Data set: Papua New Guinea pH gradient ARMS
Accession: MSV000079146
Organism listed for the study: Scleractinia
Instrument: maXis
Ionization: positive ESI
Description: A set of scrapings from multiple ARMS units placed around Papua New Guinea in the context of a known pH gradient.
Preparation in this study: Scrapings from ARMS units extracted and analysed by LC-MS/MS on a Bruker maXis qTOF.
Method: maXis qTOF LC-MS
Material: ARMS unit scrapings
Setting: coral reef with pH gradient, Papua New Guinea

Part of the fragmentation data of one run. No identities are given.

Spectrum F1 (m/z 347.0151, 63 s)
[98.9808:18]
[120.0427:13]
[134.0551:30]
[144.0651:7]
[149.0449:15]
[159.0323:5]
[161.1070:16]
[168.9347:16]
[178.9950:16]
[182.9681:8]
[190.0013:20]
[195.9479:18]
[198.9485:14]
[199.9125:10]
[204.9640:17]
[212.9781:56]
[213.9762:9]
[214.9752:100]
[215.0329:7]
[215.9721:17]
[234.0810:10]
[250.9762:11]
[263.8980:15]
[268.9722:10]
[276.1248:11]

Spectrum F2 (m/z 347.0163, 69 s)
[108.0494:14]
[117.0308:13]
[123.0439:10]
[124.0127:4]
[134.0571:11]
[134.9388:11]
[166.0240:12]
[168.9318:9]
[169.0197:10]
[182.0375:5]
[185.9165:12]
[186.1119:11]
[194.9431:4]
[201.0280:16]
[201.1409:14]
[205.0491:11]
[207.0889:8]
[209.1043:10]
[212.9723:41]
[213.9761:14]
[214.9731:100]
[215.9822:11]
[232.9341:7]
[255.0022:13]
[266.9258:15]
[277.9196:6]
[282.9085:13]
[284.1451:15]
[290.9077:9]
[294.0322:5]
[296.8646:7]
[297.7775:4]
[315.0339:4]
[324.8875:8]

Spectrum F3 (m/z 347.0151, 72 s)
[107.0507:8]
[115.0438:5]
[134.0572:10]
[135.0570:11]
[143.9958:9]
[146.0618:8]
[174.8943:10]
[176.0385:15]
[176.8818:11]
[178.9710:10]
[186.9168:12]
[193.0309:8]
[193.9111:11]
[197.9448:10]
[207.0148:13]
[208.0577:15]
[212.0881:10]
[212.9750:89]
[213.9760:21]
[214.9736:100]
[215.9737:19]
[217.1993:12]
[220.0950:7]
[235.1174:11]
[250.9383:6]
[252.1788:12]
[256.9832:8]
[264.8785:4]
[277.9964:12]
[279.0193:6]
[281.8923:14]
[290.9252:13]
[296.1455:7]
[307.1960:15]
[345.1576:8]
[345.2020:7]

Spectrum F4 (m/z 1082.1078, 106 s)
[123.9354:8]
[144.0797:100]
[161.0161:8]
[161.1066:65]
[162.1126:16]
[337.8939:7]
[698.7883:5]
[787.1547:14]
[831.7282:8]
[839.7079:8]
[877.0104:7]
[932.7690:4]
[941.8474:3]

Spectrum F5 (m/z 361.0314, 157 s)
[95.0391:3]
[95.0856:2]
[107.9646:4]
[119.0456:3]
[148.0731:17]
[149.0749:2]
[161.0588:3]
[162.0909:3]
[163.0704:4]
[185.0194:3]
[193.9718:3]
[197.0774:3]
[198.0229:3]
[200.9039:3]
[207.0575:4]
[213.0075:3]
[226.9907:72]
[227.9929:13]
[228.9887:100]
[229.9913:17]
[231.9237:3]
[234.9157:3]
[252.8932:3]
[260.0675:3]
[267.0071:3]
[268.9880:3]
[271.0024:3]
[281.9887:3]
[282.9085:4]
[290.9451:3]
[294.9988:3]
[301.0076:3]
[302.8923:4]
[306.8956:3]
[308.0577:3]
[359.0377:3]

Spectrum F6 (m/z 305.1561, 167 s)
[105.0709:11]
[110.0700:14]
[112.0495:12]
[115.0374:11]
[116.0621:8]
[117.1021:11]
[123.0088:7]
[127.0924:9]
[134.0620:10]
[146.0786:11]
[151.9035:9]
[154.9405:11]
[156.0721:7]
[160.9353:11]
[164.0123:9]
[175.0312:13]
[176.0701:10]
[179.0802:12]
[183.0973:10]
[184.9574:8]
[189.0396:8]
[198.0820:8]
[198.9120:7]
[200.1151:11]
[209.8709:18]
[212.8772:8]
[217.9537:12]
[219.1188:7]
[223.0426:11]
[227.0551:12]
[229.0748:9]
[233.0469:10]
[245.0837:8]
[247.0599:10]
[267.1604:8]
[305.1563:100]

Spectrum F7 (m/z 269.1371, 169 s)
[80.9882:15]
[95.0595:14]
[98.9828:15]
[105.0729:12]
[114.9157:11]
[120.0449:11]
[121.1070:15]
[126.0267:17]
[130.0658:100]
[131.0696:12]
[133.0523:10]
[134.9414:21]
[136.1114:11]
[144.9311:19]
[146.9458:11]
[147.0158:17]
[148.0697:12]
[150.0744:12]
[153.0290:11]
[158.0625:16]
[159.0323:12]
[162.0506:13]
[168.0331:14]
[169.9009:17]
[173.0176:10]
[174.9207:11]
[193.9333:17]
[195.9395:14]
[204.0589:14]
[213.0340:9]
[226.1474:11]
[231.0944:11]
[236.1103:14]
[238.0438:11]
[246.8914:11]
[251.1149:11]

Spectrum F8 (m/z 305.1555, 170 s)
[98.9768:5]
[101.0926:4]
[109.0552:9]
[111.0427:6]
[112.0874:6]
[127.0318:5]
[129.9021:5]
[137.9868:6]
[143.0041:5]
[143.0755:6]
[156.8962:5]
[157.0882:5]
[171.0754:4]
[174.0768:6]
[185.0520:6]
[186.0227:4]
[198.0820:5]
[203.0254:4]
[205.1036:5]
[207.1208:6]
[210.1074:4]
[214.0723:6]
[224.0423:4]
[241.9315:4]
[243.0131:5]
[254.8882:5]
[260.9543:5]
[262.0423:7]
[263.0807:4]
[263.1194:6]
[263.1678:5]
[268.9689:4]
[289.0917:5]
[290.9083:5]
[303.1422:5]
[305.1558:100]

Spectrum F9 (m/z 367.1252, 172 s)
[113.0713:11]
[124.9543:10]
[139.0407:10]
[143.9957:9]
[147.0398:10]
[149.1298:11]
[171.0648:11]
[174.9916:9]
[185.0656:10]
[198.0146:10]
[201.0507:10]
[203.0678:11]
[213.8828:12]
[215.1829:12]
[223.1048:10]
[227.0789:13]
[233.0613:12]
[235.2423:10]
[237.9638:9]
[247.1473:13]
[260.9929:12]
[277.0960:13]
[279.0424:10]
[298.1316:9]
[300.9595:10]
[302.0653:10]
[313.0979:12]
[317.1005:16]
[321.1220:100]
[322.6961:13]
[337.2390:13]
[343.0272:10]
[347.1704:10]
[350.0514:10]
[357.1544:11]
[365.1715:28]

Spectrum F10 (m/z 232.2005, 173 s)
[97.0930:9]
[114.9134:7]
[119.9183:3]
[126.1316:6]
[128.0138:10]
[140.0162:8]
[140.9858:8]
[143.0681:11]
[145.0124:6]
[145.0627:11]
[146.9504:5]
[152.1455:19]
[154.1577:100]
[155.1609:10]
[155.8880:5]
[156.9832:5]
[165.0179:10]
[168.9189:9]
[172.1676:10]
[174.9520:8]
[178.0268:4]
[185.0141:8]
[186.9437:10]
[197.1557:6]
[198.0594:7]
[198.1238:9]
[198.1665:11]
[214.1564:7]
[216.9292:8]
[219.0684:5]

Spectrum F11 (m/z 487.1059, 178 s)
[72.8797:9]
[119.0831:7]
[155.1189:7]
[158.0975:7]
[173.1354:8]
[184.0734:8]
[185.0847:9]
[188.0122:7]
[196.1429:7]
[199.0608:12]
[207.9838:8]
[210.1478:8]
[211.0570:22]
[214.0752:8]
[222.0776:7]
[225.1041:7]
[233.9440:7]
[245.1149:7]
[255.0453:100]
[258.0403:8]
[262.1132:7]
[263.1000:8]
[263.9918:7]
[271.1470:8]
[282.1630:8]
[303.9605:7]
[306.1191:8]
[308.1560:8]
[314.3849:8]
[323.0826:7]
[349.1809:10]
[397.6986:8]
[412.0867:9]
[422.6659:8]
[435.7066:7]
[451.0351:8]

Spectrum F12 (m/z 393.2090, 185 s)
[107.9669:7]
[120.0783:14]
[124.0418:7]
[127.0947:6]
[128.0298:7]
[130.0849:6]
[136.0766:6]
[143.1208:5]
[149.0595:5]
[152.0729:7]
[169.0822:6]
[171.0703:5]
[174.0637:5]
[175.1156:6]
[183.1082:6]
[186.0418:7]
[186.9142:5]
[187.1387:6]
[196.8991:6]
[197.1333:5]
[201.1312:6]
[218.0479:5]
[218.8391:6]
[227.1062:6]
[240.9122:7]
[241.0472:7]
[244.0506:6]
[244.2092:6]
[250.9889:5]
[275.0115:6]
[275.0643:5]
[291.1359:7]
[294.8286:5]
[305.0860:6]
[335.1704:5]
[393.2109:100]

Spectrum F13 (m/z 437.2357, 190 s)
[105.0649:26]
[109.0678:16]
[112.9890:16]
[120.0799:17]
[130.0486:16]
[163.0607:18]
[175.0867:31]
[175.9093:17]
[177.0912:18]
[183.1487:16]
[186.1098:26]
[193.1445:16]
[197.0948:19]
[199.1846:19]
[205.1267:17]
[211.1474:15]
[213.0401:21]
[215.0987:16]
[226.1207:19]
[229.1226:17]
[241.0659:16]
[246.0758:20]
[247.0477:25]
[249.0569:22]
[250.1353:23]
[258.1461:16]
[269.1357:18]
[292.1047:16]
[313.2113:17]
[326.1057:20]
[331.0154:17]
[362.0424:16]
[364.2041:17]
[376.9074:18]
[397.1239:16]
[437.2371:100]

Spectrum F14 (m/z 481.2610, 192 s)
[127.0342:7]
[128.0343:7]
[130.0622:6]
[145.0966:7]
[167.1521:7]
[175.1209:7]
[177.1017:7]
[187.0694:5]
[189.0896:7]
[203.0426:5]
[203.0993:13]
[219.0306:6]
[219.1337:6]
[221.1564:6]
[225.1073:11]
[233.9442:7]
[241.1029:6]
[257.1302:7]
[292.9181:7]
[299.8321:6]
[326.0445:5]
[326.1199:9]
[326.1667:6]
[338.1832:6]
[346.4014:6]
[359.9890:7]
[364.1242:7]
[369.0741:5]
[416.8112:6]
[420.9414:6]
[445.0957:7]
[456.2238:5]
[462.3956:7]
[467.0721:8]
[473.7452:7]
[481.2649:100]

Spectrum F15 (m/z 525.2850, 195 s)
[116.0748:6]
[139.0420:11]
[141.1040:7]
[179.9626:9]
[185.0930:6]
[185.1657:6]
[211.1411:6]
[213.1151:7]
[221.0258:8]
[232.2149:7]
[263.1643:7]
[267.1146:7]
[279.0556:6]
[281.1173:7]
[290.1243:6]
[299.1701:10]
[300.1451:6]
[307.0596:9]
[308.0858:8]
[317.9551:8]
[334.0340:7]
[342.0731:8]
[345.1350:7]
[359.0826:9]
[370.0604:6]
[378.0936:8]
[437.2486:7]
[439.1734:7]
[439.6698:8]
[457.1883:8]
[459.1649:6]
[460.2616:7]
[468.1685:7]
[470.0953:9]
[482.1764:6]
[525.2881:100]

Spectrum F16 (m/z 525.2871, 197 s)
[101.0705:18]
[139.0359:17]
[148.0550:21]
[155.0591:21]
[157.0780:16]
[161.0967:23]
[165.0229:18]
[177.1145:19]
[179.0346:17]
[199.1142:15]
[214.0166:19]
[215.1478:16]
[223.0660:15]
[240.1359:19]
[241.1672:17]
[252.1121:19]
[301.3668:21]
[303.1418:16]
[304.0989:17]
[323.0428:23]
[323.2324:16]
[330.0230:22]
[333.1426:17]
[342.9569:15]
[349.1060:20]
[354.9123:17]
[356.1318:15]
[358.8977:15]
[390.1811:25]
[397.4718:19]
[422.1989:19]
[435.0830:22]
[447.7184:15]
[494.6052:16]
[505.2624:17]
[525.2852:100]

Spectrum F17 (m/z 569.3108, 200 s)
[97.0791:18]
[121.0168:15]
[121.0781:16]
[125.0586:13]
[127.0853:14]
[135.0011:13]
[139.0358:16]
[140.0678:16]
[185.0760:15]
[186.0710:17]
[202.0534:12]
[226.1168:17]
[241.0773:16]
[263.1315:12]
[264.1398:12]
[278.0354:13]
[282.1388:14]
[287.0695:25]
[305.0502:15]
[353.8366:18]
[373.6635:19]
[384.0331:13]
[400.3412:13]
[409.3993:18]
[420.4745:17]
[433.0341:18]
[434.8708:17]
[439.4021:15]
[457.8389:16]
[460.2096:14]
[464.9437:15]
[495.3307:13]
[518.7216:12]
[526.8805:16]
[547.1071:12]
[569.3093:100]

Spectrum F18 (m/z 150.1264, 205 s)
[94.0794:8]
[103.0509:9]
[103.9215:6]
[105.9724:11]
[108.0724:4]
[116.9298:10]
[117.0547:9]
[119.0722:9]
[120.0807:12]
[121.0843:9]
[133.0110:7]
[134.0965:65]
[135.1038:100]
[136.1068:19]
[147.9705:4]
[150.1266:17]

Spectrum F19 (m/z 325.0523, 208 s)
[117.0566:44]
[118.0604:8]
[120.0538:8]
[143.0723:22]
[144.0445:19]
[145.0512:10]
[146.0643:10]
[158.9271:9]
[167.0030:8]
[169.0501:9]
[175.0025:8]
[175.0657:8]
[176.8952:8]
[186.0259:8]
[187.0691:9]
[198.0375:10]
[204.0706:11]
[205.0697:8]
[213.0953:10]
[221.0085:8]
[222.9477:11]
[223.9681:98]
[224.9727:20]
[225.9678:100]
[226.2704:8]
[226.9742:15]
[227.1343:10]
[249.9674:9]
[260.0907:9]
[264.9534:8]
[265.1413:11]
[265.9809:33]
[266.9843:14]
[267.9775:22]
[268.1702:8]
[284.0352:9]

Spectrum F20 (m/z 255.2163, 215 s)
[93.0611:20]
[93.0765:15]
[95.0852:31]
[97.0738:35]
[98.0624:18]
[98.0781:15]
[98.9650:19]
[107.0887:30]
[110.0928:15]
[111.0924:22]
[112.0865:100]
[113.0914:21]
[114.1011:59]
[123.0378:15]
[125.0951:50]
[126.1028:24]
[126.1274:15]
[128.1169:17]
[129.1127:63]
[130.0940:16]
[140.1065:17]
[153.0193:15]
[157.0160:15]
[172.9942:19]
[179.0431:15]
[184.1357:18]
[192.0259:16]
[195.1850:30]
[196.1701:82]
[197.1928:15]
[201.0793:20]
[236.9491:15]
[237.2083:26]
[239.0123:18]
[251.0016:16]
[255.2189:33]

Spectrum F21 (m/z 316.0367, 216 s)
[77.9723:8]
[92.9862:7]
[111.0448:13]
[112.9995:10]
[117.9907:8]
[121.0129:10]
[121.0676:9]
[127.0221:8]
[131.0832:8]
[136.0373:17]
[137.0458:100]
[138.0450:7]
[144.0078:8]
[157.0085:9]
[158.0351:8]
[160.9505:8]
[163.0593:27]
[164.0677:39]
[165.0668:9]
[169.0178:22]
[170.0177:9]
[170.9818:9]
[171.9982:8]
[177.0513:9]
[195.0331:31]
[197.0490:20]
[201.9098:11]
[205.0753:8]
[228.0097:27]
[229.0214:35]
[231.0185:14]
[251.0015:8]
[254.7137:11]
[255.0473:8]
[265.0990:8]
[292.9361:9]

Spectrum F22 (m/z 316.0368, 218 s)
[92.9842:9]
[107.0795:10]
[110.0154:9]
[110.0317:12]
[110.9412:9]
[115.0216:10]
[122.0593:10]
[123.8357:8]
[125.0055:9]
[134.9945:9]
[137.0451:100]
[140.1083:8]
[143.9666:9]
[157.0326:11]
[160.0377:9]
[163.0623:18]
[164.0689:11]
[169.0172:11]
[170.9961:9]
[190.0150:13]
[191.9871:13]
[192.9866:10]
[193.1110:9]
[195.0311:32]
[197.0239:9]
[197.0472:25]
[221.9798:9]
[227.0025:16]
[227.0215:9]
[228.0133:21]
[229.0185:36]
[230.0149:15]
[231.9078:9]
[243.1217:10]
[280.8707:9]
[314.1732:10]

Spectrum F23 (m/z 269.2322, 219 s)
[97.9914:5]
[105.0730:6]
[109.0803:5]
[109.0990:11]
[124.0153:7]
[126.1010:100]
[127.1038:16]
[130.0827:7]
[134.9739:7]
[136.9370:6]
[142.9923:3]
[143.1263:9]
[145.0199:9]
[145.1374:6]
[150.9682:8]
[154.0748:6]
[154.9852:3]
[161.0112:6]
[173.9641:5]
[187.9360:9]
[188.9714:8]
[196.0233:7]
[196.1153:6]
[210.1797:8]
[216.9386:5]
[220.0687:5]
[229.0841:4]
[238.0165:6]
[246.0727:7]
[249.1134:4]
[249.9937:8]
[250.0440:5]
[263.1003:7]
[267.2193:7]
[269.2323:12]

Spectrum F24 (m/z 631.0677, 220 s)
[136.0739:16]
[137.0454:25]
[148.1159:17]
[163.0621:16]
[170.9939:22]
[175.0551:15]
[190.9959:14]
[195.0351:91]
[196.0355:31]
[197.0476:23]
[215.0112:21]
[228.0121:100]
[229.0210:92]
[230.0163:30]
[238.9828:45]
[240.9815:17]
[246.0290:15]
[249.9968:16]
[260.9976:37]
[266.9949:16]
[280.0745:16]
[295.0300:55]
[297.0198:16]
[308.0492:15]
[314.1241:15]
[319.0605:21]
[320.0530:16]
[337.0415:41]
[355.0561:17]
[403.1511:16]
[435.0326:26]
[436.0215:19]
[469.0398:16]
[491.5352:16]
[629.2967:25]
[631.0734:40]

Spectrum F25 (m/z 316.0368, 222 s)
[111.0497:7]
[115.0288:8]
[121.9296:8]
[125.0033:7]
[128.0460:8]
[128.9986:7]
[129.0360:8]
[136.0363:12]
[137.0451:100]
[138.0462:8]
[139.9152:8]
[141.0025:9]
[143.9935:8]
[144.9790:8]
[157.0134:9]
[162.0050:10]
[163.0602:23]
[164.0685:36]
[165.0724:14]
[170.9948:8]
[179.0669:7]
[190.9769:10]
[195.0318:57]
[197.0452:21]
[198.0510:8]
[199.0483:8]
[215.8668:8]
[217.9978:9]
[228.0112:45]
[229.0186:41]
[230.0156:9]
[239.1290:10]
[253.1754:8]
[256.1895:8]
[259.1220:9]
[264.0844:8]

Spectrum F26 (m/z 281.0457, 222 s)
[94.0668:15]
[101.9529:12]
[109.8965:15]
[118.0732:12]
[121.1048:13]
[129.0551:13]
[133.0615:14]
[139.9858:12]
[140.0682:13]
[145.0167:11]
[152.1388:12]
[154.0648:11]
[154.1512:13]
[159.1201:14]
[164.0790:13]
[168.0331:13]
[170.0819:11]
[171.0364:12]
[188.0286:13]
[207.9732:35]
[208.9755:14]
[209.9727:31]
[211.0084:16]
[221.9939:36]
[222.9986:22]
[223.9857:13]
[249.0004:22]
[249.8550:14]
[250.9965:14]
[252.0114:13]
[263.0166:46]
[264.0235:65]
[265.0295:36]
[266.0220:100]
[267.0200:23]
[267.0857:15]

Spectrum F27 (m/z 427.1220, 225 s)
[113.0948:3]
[116.0707:3]
[135.1196:3]
[141.0688:3]
[152.0656:3]
[158.0877:3]
[160.0885:3]
[162.0989:3]
[162.9565:3]
[174.1006:3]
[176.1152:3]
[187.1073:8]
[188.1168:100]
[189.1235:13]
[191.0839:3]
[204.9300:3]
[212.1724:3]
[225.0715:3]
[253.0158:3]
[274.9984:3]
[278.8734:3]
[290.9832:3]
[314.0747:3]
[319.1788:4]
[321.1755:3]
[333.1860:9]
[336.9546:3]
[338.1942:3]
[346.8720:3]
[348.1989:11]
[382.0658:3]
[387.1453:3]
[412.1024:5]
[414.0929:3]
[415.0943:3]
[427.1270:50]

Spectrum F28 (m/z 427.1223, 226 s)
[93.0725:4]
[120.0874:7]
[123.1125:4]
[139.0338:5]
[179.9067:4]
[186.0878:5]
[187.1140:4]
[188.1175:90]
[189.1226:18]
[200.8985:4]
[211.1298:4]
[244.8812:5]
[251.0833:4]
[252.0049:5]
[255.0502:4]
[256.1447:4]
[256.8109:6]
[267.0270:6]
[274.0352:4]
[282.8051:4]
[290.8810:5]
[302.1416:4]
[319.1794:7]
[319.8995:5]
[333.1848:10]
[337.1624:4]
[337.9010:4]
[340.1326:5]
[343.0347:4]
[344.1636:5]
[347.1904:7]
[348.1991:18]
[378.0862:5]
[397.8533:5]
[417.6847:5]
[427.1252:100]

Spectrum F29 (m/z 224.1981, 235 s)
[78.9311:13]
[101.9502:32]
[108.0558:17]
[119.9664:21]
[123.0441:15]
[124.0905:15]
[126.0557:13]
[134.9367:11]
[138.0663:17]
[142.9707:11]
[143.9910:17]
[147.0857:10]
[159.9673:13]
[160.9858:8]
[163.0478:14]
[164.0760:20]
[164.9439:15]
[166.0833:16]
[167.1031:17]
[173.1301:12]
[179.0882:12]
[183.9277:12]
[184.9547:13]
[193.0723:14]
[196.9018:15]
[205.0124:13]
[208.2077:11]
[210.1824:13]
[211.2050:18]
[212.0388:23]
[216.0832:16]
[220.9757:11]
[224.1990:100]

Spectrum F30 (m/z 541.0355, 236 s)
[101.0684:15]
[102.9661:19]
[110.9391:28]
[128.0440:22]
[128.0634:17]
[129.0547:30]
[131.0124:15]
[137.0459:65]
[146.9930:15]
[147.0486:18]
[158.9915:22]
[163.0591:46]
[164.0673:15]
[165.0947:16]
[168.9436:31]
[169.0139:19]
[190.9814:40]
[192.9764:18]
[195.0306:62]
[196.0394:30]
[197.0495:35]
[206.0766:16]
[207.0141:32]
[216.9997:31]
[227.0010:56]
[228.0121:70]
[229.0184:100]
[230.0228:21]
[238.9835:46]
[240.9812:33]
[275.0119:22]
[295.0312:20]
[296.9853:27]
[307.0279:21]
[344.9958:31]
[498.7038:15]
